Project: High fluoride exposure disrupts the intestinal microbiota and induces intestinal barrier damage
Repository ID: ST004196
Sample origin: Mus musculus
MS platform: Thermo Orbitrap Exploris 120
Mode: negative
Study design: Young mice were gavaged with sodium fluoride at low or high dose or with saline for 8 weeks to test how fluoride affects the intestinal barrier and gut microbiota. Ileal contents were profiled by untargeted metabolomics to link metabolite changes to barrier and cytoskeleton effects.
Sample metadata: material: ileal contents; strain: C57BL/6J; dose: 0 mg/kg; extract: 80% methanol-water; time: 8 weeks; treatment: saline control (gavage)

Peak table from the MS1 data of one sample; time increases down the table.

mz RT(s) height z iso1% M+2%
496.204 184 1.1e6 1 25 -
649.195 184 5.8e5 1 29 16
519.266 184 4.6e5 1 24 -
399.188 184 2.2e6 1 19 -
261.007 184 1.4e6 1 12 -
387.177 184 1.2e6 1 20 -
349.012 184 1.1e6 - - -
341.172 184 1.0e6 1 18 -
676.315 184 7.9e5 1 35 10
346.161 184 7.2e5 1 16 -
443.193 184 5.8e5 - - -
331.060 184 5.0e5 - - -
545.261 185 1.5e6 1 31 -
330.166 185 9.1e5 1 21 -
749.352 185 6.1e5 1 38 -
117.019 185 5.1e5 - - -
425.182 185 4.8e5 - - -
552.094 185 4.6e5 1 33 -
367.198 185 1.7e6 1 16 -
227.103 185 1.7e6 1 11 -
272.161 185 1.7e6 1 13 -
611.261 185 1.3e6 1 37 -
507.096 185 1.1e6 1 35 12
239.059 185 9.4e5 1 16 31
249.088 185 7.0e5 1 18 -
204.080 185 4.7e5 - - -
710.178 185 4.5e5 1 42 -
665.180 185 2.4e6 1 44 13
429.153 185 1.5e6 1 22 -
271.069 186 8.9e5 1 14 -
293.150 186 5.6e5 1 17 -
732.286 186 4.5e5 1 36 -
497.068 186 4.9e5 1 25 44
525.132 186 4.7e5 1 27 -
313.092 186 9.3e5 1 16 -
487.251 186 7.0e5 1 21 -
230.996 186 6.6e5 - - -
246.991 186 6.5e5 - - -
402.122 186 8.7e5 1 26 29
293.078 186 7.1e5 1 13 11
